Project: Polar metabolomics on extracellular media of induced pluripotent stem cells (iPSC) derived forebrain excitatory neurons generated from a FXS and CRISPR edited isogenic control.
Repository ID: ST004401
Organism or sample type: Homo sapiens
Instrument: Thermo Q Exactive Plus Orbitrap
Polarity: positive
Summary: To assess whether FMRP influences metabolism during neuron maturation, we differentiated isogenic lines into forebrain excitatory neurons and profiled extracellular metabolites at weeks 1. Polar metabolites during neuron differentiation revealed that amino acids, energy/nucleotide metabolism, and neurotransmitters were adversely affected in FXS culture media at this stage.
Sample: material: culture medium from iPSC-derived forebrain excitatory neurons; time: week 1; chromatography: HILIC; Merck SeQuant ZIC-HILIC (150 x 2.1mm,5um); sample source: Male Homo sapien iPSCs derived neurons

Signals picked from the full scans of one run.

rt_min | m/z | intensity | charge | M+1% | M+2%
15.78 | 238.943 | 3.0e4 | - | - | -
15.78 | 176.107 | 2.2e4 | - | - | -
15.78 | 170.154 | 1.9e4 | - | - | -
15.78 | 167.093 | 1.7e4 | - | - | -
15.80 | 95.061 | 4.3e5 | - | - | -
15.80 | 74.061 | 2.6e5 | - | - | -
15.80 | 119.040 | 3.0e4 | - | - | -
15.80 | 118.099 | 2.8e4 | - | - | -
15.80 | 134.081 | 2.7e4 | - | - | -
15.80 | 162.076 | 2.2e4 | - | - | -
15.80 | 326.280 | 2.1e4 | - | - | -
15.80 | 105.074 | 1.9e4 | - | - | -
15.80 | 111.094 | 1.8e4 | - | - | -
15.80 | 119.093 | 1.7e4 | - | - | -
15.83 | 170.925 | 2.9e4 | - | - | -
15.83 | 143.011 | 2.3e4 | - | - | -
15.83 | 251.070 | 2.2e4 | - | - | -
15.83 | 229.235 | 2.2e4 | - | - | -
15.83 | 112.059 | 2.2e4 | - | - | -
15.83 | 199.041 | 1.9e4 | - | - | -
15.83 | 170.129 | 1.6e4 | - | - | -
15.85 | 100.112 | 4.8e5 | - | - | -
15.85 | 123.092 | 2.5e4 | - | - | -
15.85 | 185.184 | 2.1e4 | - | - | -
15.88 | 115.123 | 3.5e5 | - | - | -
15.88 | 300.645 | 2.8e4 | - | - | -
15.88 | 211.200 | 2.8e4 | - | - | -
15.88 | 168.123 | 2.2e4 | - | - | -
15.88 | 240.108 | 2.1e4 | - | - | -
15.90 | 113.060 | 2.8e4 | - | - | -
15.90 | 133.086 | 2.3e4 | - | - | -
15.90 | 235.180 | 2.1e4 | - | - | -
15.90 | 209.165 | 1.8e4 | - | - | -
15.93 | 171.157 | 2.5e4 | - | - | -
15.93 | 135.077 | 2.4e4 | - | - | -
15.93 | 297.960 | 2.2e4 | - | - | -
15.93 | 328.223 | 1.7e4 | - | - | -
15.93 | 96.056 | 1.7e4 | - | - | -
15.95 | 85.051 | 2.7e4 | - | - | -
15.95 | 197.017 | 2.2e4 | - | - | -
